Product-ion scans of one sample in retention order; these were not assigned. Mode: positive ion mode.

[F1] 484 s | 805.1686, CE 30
#mass|I(rel) (%)
184.0733|100
185.0763|4
86.0963|3

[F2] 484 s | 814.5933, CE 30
#mass|I(rel) (%)
184.0732|100
524.3162|16
631.4705|12
86.0967|11
131.0860|9
643.4694|9
645.4891|8
598.4894|7
759.0633|7
558.1016|7
101.1158|7
136.8447|6

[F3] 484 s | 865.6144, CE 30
#mass|I(rel) (%)
184.0743|100
120.8830|33
128.7412|30
234.6420|29
128.7217|28
136.6680|26

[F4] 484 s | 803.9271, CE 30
#mass|I(rel) (%)
184.0733|100
86.0962|3

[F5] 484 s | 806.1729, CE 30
#mass|I(rel) (%)
184.0733|100
185.0766|16
86.0963|3

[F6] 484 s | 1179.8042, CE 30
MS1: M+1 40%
#mass|I(rel) (%)
184.0731|100
605.4544|14
788.5172|12
729.4442|11
524.3137|10
146.9817|9
643.4718|8
623.5981|6
617.4382|6
228.9037|5
151.0671|4
369.8904|4

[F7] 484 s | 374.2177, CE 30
#mass|I(rel) (%)
80.4910|100
116.6009|98
65.5729|95
144.9659|89
82.2845|88
78.9843|87

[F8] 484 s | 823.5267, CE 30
#mass|I(rel) (%)
184.0723|100
524.3164|28
86.0965|18
202.1104|16
720.3212|16
115.0151|16
104.0957|15
100.9355|14
331.1151|13

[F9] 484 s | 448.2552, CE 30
#mass|I(rel) (%)
76.8110|100
64.0128|97
85.7217|93
273.8721|86
268.8874|83

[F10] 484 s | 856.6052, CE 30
#mass|I(rel) (%)
184.0730|100
498.4111|22
659.0342|19
576.1444|18

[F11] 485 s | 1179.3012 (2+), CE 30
#mass|I(rel) (%)
184.0731|100
605.4551|21
524.3130|18
729.4467|14
788.5190|14
766.5335|12
826.5396|12
643.4709|11
668.8079|8
691.3511|7
242.1663|6

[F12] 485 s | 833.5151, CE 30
#mass|I(rel) (%)
184.0732|100
185.0765|29
186.0776|15

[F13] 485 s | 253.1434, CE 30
#mass|I(rel) (%)
119.4558|100
118.2711|89
56.8680|84
192.0998|83
76.8575|79

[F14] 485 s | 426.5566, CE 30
#mass|I(rel) (%)
73.6197|100
51.7656|99

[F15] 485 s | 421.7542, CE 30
#mass|I(rel) (%)
62.4410|100
327.5005|98
80.8343|96
82.2921|94
74.9618|92
61.5769|91
67.3867|91
129.1280|88
74.2050|86

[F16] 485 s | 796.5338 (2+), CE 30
#mass|I(rel) (%)
184.0732|100
605.4560|16
524.3120|13
643.4733|12
788.5166|8
185.0756|7
644.4710|7
826.5456|6
184.0524|6
729.4554|5
766.5327|5
525.3141|5
606.4573|4
470.5691|4
274.6956|3
297.0779|3

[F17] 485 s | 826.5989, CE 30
#mass|I(rel) (%)
643.4696|100
146.9817|52
767.4615|25
644.4725|16
184.0732|16
621.4865|9
337.2742|5
487.2228|4
768.4566|3
185.0765|2

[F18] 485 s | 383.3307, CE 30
#mass|I(rel) (%)
383.3322|100
96.9637|23
315.2262|23
82.0521|22

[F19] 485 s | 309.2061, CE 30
#mass|I(rel) (%)
77.8600|100
189.3198|93
65.1914|92
77.7585|86
52.5201|79

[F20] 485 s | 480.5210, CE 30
#mass|I(rel) (%)
111.0445|100
59.9183|96
57.5760|94
63.9657|90
84.8097|89

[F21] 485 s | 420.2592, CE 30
#mass|I(rel) (%)
405.8998|100
232.2625|90
69.9384|87
68.9255|82
236.8534|72

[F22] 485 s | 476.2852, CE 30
#mass|I(rel) (%)
139.9407|100
116.4386|98
384.4654|91
93.8686|87
107.5731|85

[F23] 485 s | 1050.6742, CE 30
#mass|I(rel) (%)
202.1084|100
166.1592|82
216.1234|75
184.1704|64
123.1176|63
284.1840|50
285.1787|44
525.8253|35
703.4025|34
163.0545|34
320.1208|33

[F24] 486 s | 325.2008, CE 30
#mass|I(rel) (%)
158.8550|100
96.2579|89
79.7671|87
57.6396|83

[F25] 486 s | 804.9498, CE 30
#mass|I(rel) (%)
184.0733|100
185.0766|3
86.0963|3

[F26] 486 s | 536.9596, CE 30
#mass|I(rel) (%)
241.8860|100
190.0934|92
363.9185|83
281.1571|74

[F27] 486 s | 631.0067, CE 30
#mass|I(rel) (%)
123.1169|100
202.1072|70
410.0587|70
223.1767|63
201.0928|62
102.9518|61

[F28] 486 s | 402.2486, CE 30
#mass|I(rel) (%)
341.1786|100
298.5594|98
106.5917|77
122.2010|74

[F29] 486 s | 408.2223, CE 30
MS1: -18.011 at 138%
#mass|I(rel) (%)
285.5634|100
316.1480|99
51.7784|92
59.1479|92
117.8486|89
147.9510|85
61.2672|79

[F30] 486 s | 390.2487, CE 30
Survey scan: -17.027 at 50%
#mass|I(rel) (%)
149.0228|100
75.2829|27
159.2348|23
155.6879|23
53.3155|22
294.3264|21
90.5291|21
262.6013|20
265.3085|19
216.4213|19

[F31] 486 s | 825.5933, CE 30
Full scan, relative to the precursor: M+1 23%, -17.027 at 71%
#mass|I(rel) (%)
184.0731|100
643.4696|83
146.9817|40
767.4504|21
185.0764|9
621.4898|8
337.2744|4
487.2231|3
109.1018|3
643.6091|3
133.1018|3
125.0001|2

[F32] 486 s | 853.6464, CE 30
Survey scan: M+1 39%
#mass|I(rel) (%)
670.4888|100
184.0732|96
146.9819|91
669.4836|26
648.5123|25
447.4453|20
430.4614|18
293.3291|17
286.8096|17

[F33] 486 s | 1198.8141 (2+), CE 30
#mass|I(rel) (%)
184.0730|100
524.3141|22
643.4606|12
605.4567|10
525.3204|9
804.5539|9
1739.0751|8
1485.9626|8
380.6289|7
697.5470|7
295.5362|7
988.9892|7

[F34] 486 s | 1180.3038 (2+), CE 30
#mass|I(rel) (%)
184.0733|100
605.4554|20
524.3163|18
788.5142|12
729.4399|11
789.5158|9
644.4763|7
826.5357|7
643.4681|7
464.3162|6
827.5199|6
606.4536|6
348.2786|6
2265.5112|6
767.4698|6
525.3186|6
336.0502|5
349.5723|5

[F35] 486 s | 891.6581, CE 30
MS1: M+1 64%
#mass|I(rel) (%)
184.0740|100
368.7419|86
174.6921|84
171.6692|75

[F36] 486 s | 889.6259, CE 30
#mass|I(rel) (%)
184.0725|100
99.5423|22
570.9681|20
409.4417|17

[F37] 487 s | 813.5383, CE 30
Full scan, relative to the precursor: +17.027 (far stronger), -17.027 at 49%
#mass|I(rel) (%)
184.0729|100
524.3143|33
313.2743|20
631.4713|16
86.0963|14
102.0555|13
695.2393|13

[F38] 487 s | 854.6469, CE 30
#mass|I(rel) (%)
184.0733|100
146.9825|34
671.4945|26
331.9683|18
430.0055|18
170.9239|17

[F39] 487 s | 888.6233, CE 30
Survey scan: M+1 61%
#mass|I(rel) (%)
184.0730|100
117.2738|20
133.9192|20
654.6075|18

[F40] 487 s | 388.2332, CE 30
#mass|I(rel) (%)
88.1123|100
354.5734|84
173.8853|81
76.2395|76
59.2461|75
63.5481|75
185.4321|73
219.7662|67

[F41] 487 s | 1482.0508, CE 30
#mass|I(rel) (%)
184.0732|100
185.0767|10
717.5210|3

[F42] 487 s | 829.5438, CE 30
#mass|I(rel) (%)
184.0731|100
124.9996|2

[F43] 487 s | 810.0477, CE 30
#mass|I(rel) (%)
184.0729|100
186.0781|24
185.0770|18
592.7444|13
86.0967|12

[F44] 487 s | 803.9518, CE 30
#mass|I(rel) (%)
184.0732|100
86.0963|3

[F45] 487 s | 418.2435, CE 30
#mass|I(rel) (%)
182.8870|100
152.4711|95
50.2025|90
122.6012|87
340.2385|85
61.1270|84

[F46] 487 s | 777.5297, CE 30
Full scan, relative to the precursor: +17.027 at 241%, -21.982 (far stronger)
#mass|I(rel) (%)
184.0732|100
146.9814|22
594.4571|18
605.4520|17
86.0962|15
718.4523|7
593.4551|6
524.3176|6
729.4549|6
606.4643|5
572.4719|4
464.3207|4
185.0764|4
263.2968|3

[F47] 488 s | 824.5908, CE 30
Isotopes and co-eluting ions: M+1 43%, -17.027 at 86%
#mass|I(rel) (%)
184.0731|100
766.5402|5

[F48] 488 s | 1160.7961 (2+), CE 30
#mass|I(rel) (%)
184.0736|100
605.4550|33
788.5278|22
729.4541|18
789.5237|12
163.1819|8
206.4644|8

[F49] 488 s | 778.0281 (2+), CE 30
#mass|I(rel) (%)
184.0731|100
594.4560|10
605.4495|6
718.4449|6
788.5207|4
606.4567|4
730.4569|3
789.5262|3
572.4716|2
729.4500|2

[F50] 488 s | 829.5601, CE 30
#mass|I(rel) (%)
184.0732|100
185.0768|3

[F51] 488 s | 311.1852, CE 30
#mass|I(rel) (%)
245.1074|100
85.1447|97

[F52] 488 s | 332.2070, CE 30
#mass|I(rel) (%)
71.3456|100
91.8958|88
159.6418|87

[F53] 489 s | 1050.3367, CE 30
#mass|I(rel) (%)
202.1078|100
123.1161|82
183.8665|76
203.8077|74

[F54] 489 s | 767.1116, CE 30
#mass|I(rel) (%)
184.0733|100
185.0767|5
86.0962|3

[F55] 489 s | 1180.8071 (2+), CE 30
#mass|I(rel) (%)
184.0737|100
1423.8564|20
1522.4685|17
736.7789|17
556.4446|16

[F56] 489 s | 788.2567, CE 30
#mass|I(rel) (%)
605.4536|100
146.9816|51
729.4467|32
86.0963|18
583.4714|13
299.2578|5
184.0729|5
487.2256|4
95.0850|2

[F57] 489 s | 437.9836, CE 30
#mass|I(rel) (%)
89.0594|100
133.0862|81
178.0937|75
54.2270|74
54.7135|69

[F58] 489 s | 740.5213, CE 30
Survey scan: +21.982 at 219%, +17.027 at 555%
#mass|I(rel) (%)
184.0733|100
571.4753|40
189.8419|17
175.9747|15
222.0481|14
250.3092|13

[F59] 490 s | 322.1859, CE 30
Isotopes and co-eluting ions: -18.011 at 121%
#mass|I(rel) (%)
105.1803|100
127.0977|97
121.1817|95
158.6473|91
70.2508|88
81.0663|84

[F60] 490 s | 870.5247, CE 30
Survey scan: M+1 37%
#mass|I(rel) (%)
605.4554|100
788.5190|80
184.0736|77
729.4471|68
146.9817|65
796.8909|30
332.4062|28
489.3410|28
531.2709|27
724.8167|27
144.1478|24

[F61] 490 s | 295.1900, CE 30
#mass|I(rel) (%)
123.0802|100
51.9506|94
53.1488|90
61.1706|87
70.3767|86
67.8233|82
146.6209|82
56.4812|79
157.4400|79

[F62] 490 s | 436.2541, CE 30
#mass|I(rel) (%)
149.0238|100
375.8120|39
313.0675|37
333.3092|37
282.1393|34

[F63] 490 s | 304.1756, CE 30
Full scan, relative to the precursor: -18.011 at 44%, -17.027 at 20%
#mass|I(rel) (%)
96.6321|100
82.8603|93

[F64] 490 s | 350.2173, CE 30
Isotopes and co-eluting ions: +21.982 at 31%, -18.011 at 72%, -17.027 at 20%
#mass|I(rel) (%)
94.6409|100
109.6708|98
205.0011|98

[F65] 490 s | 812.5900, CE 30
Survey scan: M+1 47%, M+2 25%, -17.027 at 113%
#mass|I(rel) (%)
184.0731|100
754.5419|4
86.0966|3
146.9815|3
147.0509|3
322.9638|3

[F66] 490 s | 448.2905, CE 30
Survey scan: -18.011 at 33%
#mass|I(rel) (%)
88.1118|100
303.0081|56
394.4744|53
62.9931|49

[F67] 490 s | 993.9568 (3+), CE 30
#mass|I(rel) (%)
993.9667|100
216.1235|76
285.1816|32
1342.3354|31
499.3086|25
485.2900|20
276.1825|20
284.1881|19
284.6883|16

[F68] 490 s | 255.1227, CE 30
#mass|I(rel) (%)
237.1860|100
100.5869|73
238.0974|71
68.3416|71
193.9508|65

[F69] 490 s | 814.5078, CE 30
#mass|I(rel) (%)
631.4692|100
146.9817|58
184.0733|26
755.4626|24
86.0963|18
609.4881|12
632.4736|6
325.2735|5
453.2374|4
185.0765|3
631.3325|3
631.6037|3
109.1010|2
93.0696|2

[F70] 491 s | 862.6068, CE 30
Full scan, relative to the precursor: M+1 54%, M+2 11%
#mass|I(rel) (%)
184.0731|100
804.5540|6

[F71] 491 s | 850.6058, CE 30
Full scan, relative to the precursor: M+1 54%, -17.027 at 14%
#mass|I(rel) (%)
184.0732|100
792.5500|7
667.4744|5
146.9824|4

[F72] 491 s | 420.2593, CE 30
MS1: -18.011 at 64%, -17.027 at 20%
#mass|I(rel) (%)
88.1122|100
396.4938|86
145.1356|79
98.2297|79
63.3715|75
157.0878|75
108.2582|68

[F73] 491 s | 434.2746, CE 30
#mass|I(rel) (%)
88.1122|100
271.7343|86
63.0639|80
113.3069|71

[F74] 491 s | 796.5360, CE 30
#mass|I(rel) (%)
184.0734|100
185.0769|29
186.0777|28
339.2911|12
86.0962|12
623.5057|10
146.9815|7
87.0998|5
93.9585|5
622.2997|4
95.0857|4
187.0801|4
180.0424|4

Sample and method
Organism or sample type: Caenorhabditis elegans
Acquired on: Thermo Orbitrap ID-X Tribrid
Study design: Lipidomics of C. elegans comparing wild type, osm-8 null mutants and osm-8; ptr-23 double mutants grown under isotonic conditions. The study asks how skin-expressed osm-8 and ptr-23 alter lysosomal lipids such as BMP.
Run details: time: day 1 adult; genotype: wild type; material: whole worms (day 1 adults); medium: NGM plates with OP50, 51 mM NaCl; method: positive mode lipidomics, C18
Title: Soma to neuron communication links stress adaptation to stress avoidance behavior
